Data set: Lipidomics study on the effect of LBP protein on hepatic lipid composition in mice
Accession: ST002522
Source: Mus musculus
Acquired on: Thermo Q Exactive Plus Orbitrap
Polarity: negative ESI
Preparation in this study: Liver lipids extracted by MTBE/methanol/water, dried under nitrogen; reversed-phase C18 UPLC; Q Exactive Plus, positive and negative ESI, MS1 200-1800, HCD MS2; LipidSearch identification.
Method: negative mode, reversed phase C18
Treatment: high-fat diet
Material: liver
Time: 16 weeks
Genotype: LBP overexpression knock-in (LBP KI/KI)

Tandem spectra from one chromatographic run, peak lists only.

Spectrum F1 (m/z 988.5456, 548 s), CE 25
mzs = [112.984, 180.971];
intensities = [100, 6];

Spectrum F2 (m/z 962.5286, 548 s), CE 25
mzs = [96.958, 110.935, 112.984, 144.899, 195.053, 356.297, 393.676, 562.150, 894.469];
intensities = [6, 7, 100, 6, 6, 6, 6, 6, 27];

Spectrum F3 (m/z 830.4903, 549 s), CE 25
mzs = [78.957, 152.994, 174.977, 192.986, 205.981, 262.008, 280.019, 283.262, 303.231, 327.232, 419.254, 439.223, 459.243, 546.278, 566.245, 745.474, 764.501, 764.911];
intensities = [7, 93, 6, 11, 14, 22, 12, 100, 34, 7, 81, 16, 15, 90, 23, 32, 8, 5];

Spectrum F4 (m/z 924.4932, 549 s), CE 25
mzs = [112.984, 281.247, 283.242, 327.231, 370.023, 478.292, 565.540, 788.517, 856.501];
intensities = [17, 58, 30, 90, 8, 16, 8, 100, 22];

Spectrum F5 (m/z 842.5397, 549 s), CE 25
mzs = [92.899, 163.897, 211.995, 281.248, 303.231, 349.377, 381.057, 395.298, 425.404, 736.126, 792.549];
intensities = [8, 9, 7, 43, 100, 8, 7, 7, 8, 8, 48];

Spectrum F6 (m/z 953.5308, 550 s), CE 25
mzs = [126.903, 194.891, 236.129, 241.009, 283.262, 303.231, 419.253, 581.308, 885.546];
intensities = [10, 4, 4, 12, 14, 17, 10, 11, 100];

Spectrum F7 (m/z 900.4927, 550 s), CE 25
mzs = [152.994, 283.262, 303.230, 418.748, 419.252, 540.053, 546.272, 561.894, 745.474, 832.509, 855.610, 900.500];
intensities = [18, 22, 8, 6, 28, 5, 30, 6, 11, 100, 5, 28];

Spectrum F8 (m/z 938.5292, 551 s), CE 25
mzs = [112.984, 180.972];
intensities = [100, 10];

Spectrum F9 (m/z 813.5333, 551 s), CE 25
mzs = [78.957, 152.994, 154.999, 283.263, 284.266, 285.269, 303.230, 304.235, 305.236, 419.253, 420.256, 421.261, 422.263, 438.267, 439.271, 725.501, 726.504, 813.529];
intensities = [38, 60, 15, 71, 100, 59, 20, 16, 21, 33, 56, 61, 21, 21, 16, 36, 77, 30];

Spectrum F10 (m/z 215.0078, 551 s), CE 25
mzs = [215.008, 215.056, 215.127];
intensities = [100, 1, 1];

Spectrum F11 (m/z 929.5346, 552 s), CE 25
mzs = [101.964, 102.955, 140.968, 241.010, 279.232, 283.263, 347.924, 402.104, 415.748, 419.255, 513.236, 762.004, 861.545];
intensities = [8, 20, 8, 14, 10, 14, 8, 11, 9, 15, 9, 10, 100];

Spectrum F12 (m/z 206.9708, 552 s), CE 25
mzs = [118.991, 121.028, 161.044, 162.981, 206.971];
intensities = [14, 3, 3, 100, 43];

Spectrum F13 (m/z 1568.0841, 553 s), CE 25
mzs = [78.957, 80.388, 96.968, 98.270, 152.994, 230.494, 283.226, 283.262, 303.230, 419.254, 420.258, 437.264, 439.222, 723.493, 724.496, 810.523, 810.692, 811.527];
intensities = [24, 3, 3, 3, 44, 3, 5, 100, 29, 87, 2, 31, 13, 94, 6, 59, 3, 3];

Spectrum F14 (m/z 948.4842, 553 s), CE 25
mzs = [102.947, 125.003, 146.937, 190.926, 446.751];
intensities = [37, 7, 100, 48, 6];

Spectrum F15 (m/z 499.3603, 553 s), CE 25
mzs = [113.101, 125.095, 144.901, 168.051, 179.195, 181.991, 187.096, 243.122, 255.231, 261.133, 335.757, 460.292, 481.292, 499.364];
intensities = [9, 83, 13, 8, 8, 9, 42, 40, 100, 45, 8, 9, 10, 37];

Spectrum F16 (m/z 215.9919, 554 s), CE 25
mzs = [144.007, 215.991];
intensities = [2, 100];

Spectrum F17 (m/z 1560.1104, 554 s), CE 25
mzs = [82.503, 98.264, 235.976, 241.822, 243.654, 255.231, 279.231, 301.553, 336.789, 480.306, 493.945, 742.536, 802.552];
intensities = [2, 3, 2, 2, 3, 31, 100, 14, 2, 7, 2, 76, 5];

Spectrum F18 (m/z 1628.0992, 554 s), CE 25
mzs = [102.707, 112.984, 137.353, 168.027, 178.341, 187.777, 279.231, 301.523, 301.563, 438.721, 742.540, 1116.583, 1322.172];
intensities = [7, 100, 7, 8, 7, 8, 19, 16, 11, 7, 10, 7, 9];

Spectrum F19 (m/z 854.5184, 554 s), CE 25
mzs = [89.922, 96.958, 110.934, 117.880, 123.079, 260.244, 281.246, 282.250, 303.230, 304.234, 305.238, 793.554, 794.556];
intensities = [4, 100, 6, 4, 3, 4, 20, 12, 48, 41, 7, 19, 10];

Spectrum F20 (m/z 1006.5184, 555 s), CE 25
mzs = [112.984, 180.972, 248.957, 320.089, 342.281, 410.832];
intensities = [100, 10, 7, 4, 4, 4];

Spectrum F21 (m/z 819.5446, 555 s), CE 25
mzs = [107.969, 128.929, 279.232, 460.748, 575.901, 717.942];
intensities = [34, 41, 100, 43, 41, 43];

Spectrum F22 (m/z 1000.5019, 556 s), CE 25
mzs = [110.942, 146.960, 174.954, 242.942, 459.762];
intensities = [4, 9, 100, 11, 4];

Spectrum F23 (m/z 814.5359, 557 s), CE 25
mzs = [112.983, 273.026, 307.263, 315.064, 327.233, 370.871, 814.542];
intensities = [48, 40, 100, 52, 56, 51, 60];

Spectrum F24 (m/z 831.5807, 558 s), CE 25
mzs = [110.936, 140.963, 149.180, 150.887, 184.845, 199.883, 247.081, 255.810, 279.231, 280.234, 281.240, 282.250, 283.252, 315.001, 770.554, 771.556];
intensities = [10, 7, 7, 6, 6, 7, 7, 7, 69, 100, 68, 61, 25, 7, 22, 81];

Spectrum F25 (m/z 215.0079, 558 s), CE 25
mzs = [214.958, 215.008, 215.126];
intensities = [1, 100, 1];

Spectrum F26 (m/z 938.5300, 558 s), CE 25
mzs = [78.935, 112.984, 154.918, 180.971, 216.990];
intensities = [2, 100, 2, 5, 2];

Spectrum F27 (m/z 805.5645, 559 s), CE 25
mzs = [110.928, 255.230, 256.234, 257.237, 279.231, 280.234, 281.237, 282.240, 744.536, 745.547];
intensities = [11, 29, 33, 17, 92, 100, 56, 17, 22, 68];

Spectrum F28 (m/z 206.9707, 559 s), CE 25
mzs = [118.991, 121.028, 161.044, 162.981, 164.894, 206.971];
intensities = [17, 3, 4, 100, 3, 44];

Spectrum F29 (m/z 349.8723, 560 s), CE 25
mzs = [126.903, 282.193, 349.872];
intensities = [10, 1, 100];

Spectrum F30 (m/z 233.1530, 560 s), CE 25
mzs = [75.961, 97.064, 99.924, 100.924, 115.918, 116.919, 117.926, 144.950, 159.064, 159.923, 164.926, 165.039, 176.940, 186.945, 187.932, 188.941, 233.153];
intensities = [2, 16, 3, 8, 4, 8, 4, 4, 36, 3, 5, 3, 7, 3, 3, 12, 100];

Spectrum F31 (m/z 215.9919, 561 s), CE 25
mzs = [144.007, 215.992];
intensities = [2, 100];

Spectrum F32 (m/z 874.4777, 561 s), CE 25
mzs = [82.056, 112.984, 140.010, 255.231, 259.242, 303.231, 452.276, 542.171, 738.503, 806.491, 828.477];
intensities = [3, 6, 3, 36, 4, 100, 9, 4, 76, 7, 2];

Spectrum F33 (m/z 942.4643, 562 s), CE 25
mzs = [112.984, 141.966, 158.975, 255.231, 287.356, 303.230, 452.277, 723.932, 738.504, 751.947, 806.497];
intensities = [29, 3, 5, 33, 4, 100, 14, 4, 80, 5, 14];

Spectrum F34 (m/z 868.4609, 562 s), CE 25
mzs = [110.937, 126.904, 132.828, 196.037, 255.232, 298.000, 303.230, 385.191, 433.186, 490.228, 536.229, 584.230, 793.347, 868.462];
intensities = [6, 6, 5, 6, 12, 16, 25, 8, 17, 6, 45, 19, 6, 100];

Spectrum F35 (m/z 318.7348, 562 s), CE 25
mzs = [79.682, 79.687, 110.933, 126.903, 301.531, 318.735];
intensities = [1, 1, 1, 1, 2, 100];

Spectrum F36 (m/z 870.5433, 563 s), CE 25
mzs = [106.864, 110.248, 112.984];
intensities = [4, 4, 100];

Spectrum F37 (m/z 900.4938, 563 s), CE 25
mzs = [112.984, 135.026, 140.010, 152.993, 233.063, 241.011, 281.246, 283.261, 303.230, 322.315, 329.246, 385.099, 419.255, 546.276, 599.744, 764.521, 832.508, 854.472];
intensities = [12, 6, 5, 6, 4, 6, 35, 13, 100, 5, 15, 5, 12, 6, 5, 69, 46, 15];

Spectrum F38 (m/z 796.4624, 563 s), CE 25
mzs = [115.107, 201.223, 255.230, 259.239, 303.231, 317.336, 452.274, 560.542, 738.502, 760.925, 796.463];
intensities = [5, 5, 36, 7, 100, 6, 15, 7, 29, 7, 30];

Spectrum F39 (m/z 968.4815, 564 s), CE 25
mzs = [110.943, 112.984, 246.303, 281.246, 303.231, 329.246, 332.901, 334.880, 387.250, 478.288, 764.519, 832.507, 900.509, 915.989];
intensities = [6, 29, 6, 30, 100, 10, 6, 5, 7, 8, 94, 28, 8, 6];

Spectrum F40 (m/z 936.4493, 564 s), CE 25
mzs = [103.986, 174.954, 236.025, 410.090, 868.463];
intensities = [15, 33, 16, 19, 100];

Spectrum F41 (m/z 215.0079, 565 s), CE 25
mzs = [215.008, 215.047, 215.057];
intensities = [100, 1, 1];

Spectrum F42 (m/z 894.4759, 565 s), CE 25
mzs = [112.984, 126.903, 281.246, 297.999, 303.232, 411.205, 428.127, 433.186, 464.330, 468.102, 562.241, 584.227, 632.079, 894.477];
intensities = [18, 9, 11, 23, 27, 10, 5, 21, 5, 6, 41, 17, 7, 100];

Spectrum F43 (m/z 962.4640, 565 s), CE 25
mzs = [112.984, 174.954, 297.999, 303.232, 404.738, 425.394, 433.189, 553.417, 562.244, 584.222, 894.478, 942.945];
intensities = [13, 27, 10, 10, 6, 6, 12, 6, 23, 10, 100, 6];

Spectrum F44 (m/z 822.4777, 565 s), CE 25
mzs = [189.216, 281.246, 303.231, 478.290, 656.478, 764.516, 822.478];
intensities = [4, 29, 100, 7, 3, 32, 36];

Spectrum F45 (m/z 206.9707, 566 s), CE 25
mzs = [118.991, 121.028, 161.044, 162.981, 163.112, 164.893, 206.971];
intensities = [17, 4, 4, 100, 3, 4, 46];

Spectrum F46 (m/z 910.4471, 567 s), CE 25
mzs = [89.890, 102.955, 112.984, 126.903, 168.057, 257.199, 279.232, 285.976, 303.232, 391.245, 534.228, 550.219, 554.200, 578.215, 600.196, 774.535, 818.437];
intensities = [11, 10, 25, 13, 10, 10, 15, 29, 10, 10, 23, 26, 12, 100, 33, 15, 72];

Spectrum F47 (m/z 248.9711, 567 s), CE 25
mzs = [79.106, 112.984, 148.142, 180.910, 218.122, 248.971];
intensities = [1, 12, 1, 3, 1, 100];

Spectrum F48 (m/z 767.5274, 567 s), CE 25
mzs = [78.957, 140.010, 259.239, 260.245, 261.249, 281.246, 282.250, 283.253, 284.256, 303.230, 304.194, 304.234, 305.237, 306.239, 479.295, 480.297, 481.302, 767.527];
intensities = [4, 8, 6, 9, 4, 33, 43, 26, 9, 61, 4, 100, 66, 25, 7, 8, 5, 45];

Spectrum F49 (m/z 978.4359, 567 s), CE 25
mzs = [80.100, 82.919, 102.955, 146.937, 182.892, 190.927, 210.838, 256.985, 520.501, 578.214, 600.204, 818.438, 910.444];
intensities = [18, 17, 24, 37, 17, 26, 17, 18, 21, 100, 28, 62, 30];

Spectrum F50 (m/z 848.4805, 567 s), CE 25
mzs = [202.006, 204.025, 281.247, 303.230, 691.092, 764.523, 848.485];
intensities = [11, 13, 53, 100, 12, 34, 12];

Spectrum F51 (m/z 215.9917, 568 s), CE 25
mzs = [144.007, 215.991];
intensities = [2, 100];

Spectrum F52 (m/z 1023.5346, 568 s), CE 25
mzs = [102.955, 110.935, 173.834, 178.846, 241.010, 283.262, 305.247, 401.486, 419.253, 581.306, 887.560];
intensities = [4, 4, 4, 4, 14, 16, 16, 4, 9, 7, 100];

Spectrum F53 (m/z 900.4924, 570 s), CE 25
mzs = [82.868, 112.984, 128.956, 144.906, 168.045, 281.246, 303.231, 409.380, 478.288, 546.268, 764.519, 765.301, 832.504, 858.460];
intensities = [5, 25, 5, 6, 6, 36, 100, 6, 10, 7, 82, 6, 22, 7];

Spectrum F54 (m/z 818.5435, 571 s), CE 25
mzs = [185.853, 201.183, 255.231, 305.246, 305.286, 469.247, 476.843, 480.310, 768.549];
intensities = [2, 3, 32, 100, 4, 2, 2, 2, 47];

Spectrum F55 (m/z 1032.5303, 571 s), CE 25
mzs = [112.984, 180.971, 234.086, 248.958, 536.192];
intensities = [100, 14, 4, 7, 4];

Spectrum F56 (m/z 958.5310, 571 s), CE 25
mzs = [118.965, 146.959, 174.954, 369.862, 421.680];
intensities = [4, 30, 100, 3, 3];

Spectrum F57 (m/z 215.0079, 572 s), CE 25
mzs = [214.959, 215.008];
intensities = [1, 100];

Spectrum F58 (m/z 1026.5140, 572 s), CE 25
mzs = [146.960, 174.954, 242.942, 677.018];
intensities = [13, 100, 9, 5];

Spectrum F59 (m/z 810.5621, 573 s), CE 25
mzs = [78.957, 89.082, 96.968, 152.994, 161.924, 259.240, 283.226, 283.262, 303.231, 303.270, 419.255, 437.265, 439.224, 464.312, 723.493, 750.539];
intensities = [20, 2, 3, 43, 2, 3, 3, 100, 73, 4, 72, 33, 10, 6, 63, 17];

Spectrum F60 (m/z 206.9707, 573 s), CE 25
mzs = [118.991, 121.028, 161.044, 162.981, 164.894, 206.971];
intensities = [17, 2, 2, 100, 2, 43];

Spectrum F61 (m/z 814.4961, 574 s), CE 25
mzs = [90.020, 130.095, 283.241, 327.231, 418.272, 436.280, 682.616, 746.509];
intensities = [7, 8, 39, 100, 8, 26, 9, 67];

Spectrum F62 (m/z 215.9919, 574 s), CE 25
mzs = [144.007, 215.992];
intensities = [2, 100];

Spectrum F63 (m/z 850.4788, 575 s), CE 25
mzs = [112.984, 140.010, 255.231, 264.861, 279.231, 303.231, 327.231, 452.276, 509.145, 714.503, 782.485, 790.537];
intensities = [6, 4, 42, 3, 100, 4, 10, 4, 4, 82, 11, 10];

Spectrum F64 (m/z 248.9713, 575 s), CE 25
mzs = [112.984, 180.910, 248.971];
intensities = [47, 6, 100];

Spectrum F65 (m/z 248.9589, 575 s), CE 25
mzs = [110.942, 112.984, 180.910, 180.971];
intensities = [3, 100, 13, 2];

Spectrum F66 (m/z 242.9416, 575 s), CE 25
mzs = [146.959, 174.954, 200.055, 225.149];
intensities = [27, 100, 3, 2];

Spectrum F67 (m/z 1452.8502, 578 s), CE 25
mzs = [110.942, 231.989, 306.081, 934.132];
intensities = [36, 35, 100, 35];

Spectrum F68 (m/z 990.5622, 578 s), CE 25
mzs = [110.948, 112.984, 115.938, 126.903, 179.097, 180.972, 350.983, 854.496];
intensities = [5, 100, 6, 8, 6, 5, 6, 7];

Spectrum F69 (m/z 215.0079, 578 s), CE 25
mzs = [214.959, 215.008, 215.127];
intensities = [1, 100, 1];

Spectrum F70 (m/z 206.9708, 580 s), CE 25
mzs = [118.991, 121.028, 161.043, 162.981, 164.894, 206.971];
intensities = [15, 4, 5, 100, 4, 39];

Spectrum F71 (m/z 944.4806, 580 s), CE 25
mzs = [112.984, 279.232, 281.246, 740.520, 808.507];
intensities = [48, 99, 34, 100, 23];

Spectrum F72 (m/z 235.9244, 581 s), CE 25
mzs = [82.627, 87.924, 103.919, 104.927, 123.945, 146.936, 168.026, 168.041, 182.516, 190.927, 191.917, 197.120];
intensities = [13, 24, 99, 15, 18, 21, 100, 17, 12, 24, 17, 11];

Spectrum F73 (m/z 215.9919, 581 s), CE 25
mzs = [144.007, 215.991];
intensities = [2, 100];

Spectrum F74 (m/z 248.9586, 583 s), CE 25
mzs = [112.984, 136.908, 180.910];
intensities = [100, 3, 17];
